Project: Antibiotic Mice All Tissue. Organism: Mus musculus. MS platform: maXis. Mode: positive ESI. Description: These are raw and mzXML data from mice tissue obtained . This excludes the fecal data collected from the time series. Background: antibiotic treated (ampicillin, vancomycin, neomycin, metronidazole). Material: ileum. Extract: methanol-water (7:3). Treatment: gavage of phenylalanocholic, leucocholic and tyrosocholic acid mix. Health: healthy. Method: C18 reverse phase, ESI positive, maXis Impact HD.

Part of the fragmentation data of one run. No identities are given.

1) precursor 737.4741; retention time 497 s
strong (>30%): 184.070 737.477
medium (5-30%): 166.085 640.432
weak (<5%): 103.075 185.073 188.066 333.237 383.285 410.267 411.265 641.426 693.450 694.446 719.476

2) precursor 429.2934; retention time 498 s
strong (>30%): 120.079 429.296
medium (5-30%): 103.052 104.050 120.104 121.080 149.068 166.085
weak (<5%): 81.070 87.039 119.068 131.048 161.139 169.028 319.245

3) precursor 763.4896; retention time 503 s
strong (>30%): 184.072
medium (5-30%): 185.074 763.494

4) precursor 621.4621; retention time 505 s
strong (>30%): 337.231 477.985 540.000 621.459
medium (5-30%): 125.987 165.088 186.964 208.961 280.233 289.938 290.921 307.218 311.936 333.952 338.235 339.235 351.951 393.970 395.961 413.978 415.973 416.968 455.982 457.971 475.986 477.903 478.993 540.998 558.017 559.005
weak (<5%): 132.069 227.957 281.236 331.935 373.960 495.997

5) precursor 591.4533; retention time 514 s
strong (>30%): 321.236 591.454
medium (5-30%): 293.205 294.208
weak (<5%): 82.058 95.082 107.085 119.090 135.122 137.065 152.082 159.114 184.069 191.141 214.270 293.119 322.236 323.234 379.175 533.235 589.434

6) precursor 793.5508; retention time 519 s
strong (>30%): 184.072 651.522
medium (5-30%): 101.093 117.091 132.091 151.113 178.114 266.162 341.302 354.267 383.272 454.301 479.308 482.282 652.522 666.564

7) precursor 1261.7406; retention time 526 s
strong (>30%): 366.131
medium (5-30%): 186.074 204.084 367.138
weak (<5%): 368.138 572.512

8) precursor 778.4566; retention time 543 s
strong (>30%): 184.055 184.080
medium (5-30%): 165.098 275.041 275.090
weak (<5%): 133.094 165.063

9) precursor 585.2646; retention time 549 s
strong (>30%): 299.145
medium (5-30%): 213.110 227.124 269.108 271.141 286.077 286.139 287.147 299.078 300.077 300.160
weak (<5%): 299.003

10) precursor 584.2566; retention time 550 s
strong (>30%): 299.134
medium (5-30%): 227.115 271.141 286.129 300.136
weak (<5%): 269.101

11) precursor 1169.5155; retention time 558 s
strong (>30%): 299.138 584.269 585.280
medium (5-30%): 286.135 300.131 301.144 583.285 584.110 585.130 586.178 586.238 586.274 587.257
weak (<5%): 585.087

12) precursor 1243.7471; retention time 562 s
strong (>30%): 366.137
medium (5-30%): 138.054 204.089 205.081 365.164 366.089 367.158 528.101 528.183

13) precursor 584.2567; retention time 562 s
strong (>30%): 286.126 299.136
medium (5-30%): 119.086 227.115 287.134 300.137
weak (<5%): 221.148

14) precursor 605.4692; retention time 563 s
strong (>30%): 605.467
medium (5-30%): 125.023 135.111 139.033 307.214 308.218 309.127 321.232 473.252

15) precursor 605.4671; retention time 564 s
strong (>30%): 307.223 321.236 605.473
medium (5-30%): 89.066 171.113 277.064 307.153 308.221 322.129 322.242
weak (<5%): 123.112 137.099

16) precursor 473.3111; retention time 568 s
strong (>30%): 249.063 305.127 361.195
medium (5-30%): 105.071 147.111 173.033 250.076 305.037 306.057 306.128 361.115 362.209 363.210 417.187 417.289
weak (<5%): 249.002 249.986 417.258

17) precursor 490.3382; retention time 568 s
strong (>30%): 305.129 361.189
medium (5-30%): 249.062 306.138 362.165 362.195 417.268 473.327
weak (<5%): 196.139 418.260

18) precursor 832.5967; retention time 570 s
strong (>30%): 184.072
medium (5-30%): 146.975 175.123 185.075 191.123 245.177
weak (<5%): 99.082 133.081 189.161 832.588

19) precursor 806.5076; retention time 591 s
strong (>30%): 184.066
medium (5-30%): 572.529
weak (<5%): 175.134 505.357 573.482 804.526

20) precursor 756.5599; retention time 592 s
strong (>30%): 184.074 756.566

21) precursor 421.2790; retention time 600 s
strong (>30%): 251.076 252.079
medium (5-30%): 235.080 309.155 321.159 322.162 350.187
weak (<5%): 223.075 238.066 308.143

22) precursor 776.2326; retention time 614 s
strong (>30%): 223.065 299.060 355.069 356.073 359.027 371.097
medium (5-30%): 146.984 167.050 224.043 225.042 225.067 227.046 239.078 281.048 284.998 297.078 298.067 300.058 301.065 340.957 341.018 357.060 360.011 361.024 362.034 372.095 373.048 373.092 415.040 416.009 416.045 429.088 430.089 431.078 446.128 503.103

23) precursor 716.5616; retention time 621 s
strong (>30%): 264.265
medium (5-30%): 252.263 253.274 265.267 282.275 507.493 518.488 679.512 698.534
weak (<5%): 506.466

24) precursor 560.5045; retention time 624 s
strong (>30%): 262.247
medium (5-30%): 250.245 263.252 280.260 281.253 560.500

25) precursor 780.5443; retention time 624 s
strong (>30%): 184.071
medium (5-30%): 117.084 146.983 175.135 185.072 243.109 298.017 359.017 360.037 429.287 460.419 597.469 721.476 780.550
weak (<5%): 267.979

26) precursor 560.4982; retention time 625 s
strong (>30%): 262.250
medium (5-30%): 250.249 263.254 280.260 281.266

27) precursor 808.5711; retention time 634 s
strong (>30%): 184.072
medium (5-30%): 141.066 142.942 146.980 147.105 185.074 271.143 284.077 375.139 459.158 604.444 623.504

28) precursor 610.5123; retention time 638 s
strong (>30%): 264.266
medium (5-30%): 176.050 252.266 265.270 282.278 447.294 505.315
weak (<5%): 213.169 252.227 264.213 266.283 283.284 310.307

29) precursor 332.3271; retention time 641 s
strong (>30%): 91.054 240.265
medium (5-30%): 92.058 241.269
weak (<5%): 91.014

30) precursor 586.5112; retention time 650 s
strong (>30%): 264.266
medium (5-30%): 91.051 151.072 252.263 265.269 282.275
weak (<5%): 90.975 119.082 161.128 204.151 221.150 532.323

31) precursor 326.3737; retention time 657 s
strong (>30%): 186.220 326.373
medium (5-30%): 184.205 187.223

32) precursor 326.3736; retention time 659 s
strong (>30%): 186.219 326.373
medium (5-30%): 184.205 187.221

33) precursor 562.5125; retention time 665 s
strong (>30%): 264.263
medium (5-30%): 252.266 262.248 265.271 282.271
weak (<5%): 263.255

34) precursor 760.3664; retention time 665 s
strong (>30%): 584.498 585.492
medium (5-30%): 175.128 184.070 186.114 223.063 233.171 299.061 331.212 371.102
weak (<5%): 355.059 356.063 498.205 585.440 679.469 738.521

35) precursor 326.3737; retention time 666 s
strong (>30%): 186.219 326.373
medium (5-30%): 184.203 187.222

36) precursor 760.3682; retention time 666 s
strong (>30%): 184.071 584.494 585.494
medium (5-30%): 117.090 151.074 157.127 175.129 196.863 214.139 234.186 299.061 303.203 313.189 331.211 371.098 372.108 373.035 373.086 389.255 429.078 561.356 562.846 584.376 586.508 642.447 643.454 737.505
weak (<5%): 118.096 198.159 292.211 297.075 438.275 446.120 585.433 595.467

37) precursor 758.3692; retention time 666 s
strong (>30%): 184.071 584.492 585.504
medium (5-30%): 99.084 117.091 140.067 186.120 224.062 355.064 371.105 373.088 429.287 585.454 586.503 643.506
weak (<5%): 185.130 286.009 359.023

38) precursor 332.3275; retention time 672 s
strong (>30%): 91.055 240.264
medium (5-30%): 92.057 241.270 332.324

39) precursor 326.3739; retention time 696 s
strong (>30%): 186.220 326.376
medium (5-30%): 184.204 187.223

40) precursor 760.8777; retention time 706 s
strong (>30%): 101.071 184.070
medium (5-30%): 94.067 100.110 157.122 159.135 175.129 215.146 233.170 244.160 273.187 321.190 371.236 409.266 505.331 506.332 621.424 639.473 664.443 737.524 738.487
weak (<5%): 95.071 98.072 99.079 99.094 102.050 117.088 193.142 198.121 261.711 296.004 331.981 447.288 468.316 599.377 680.453
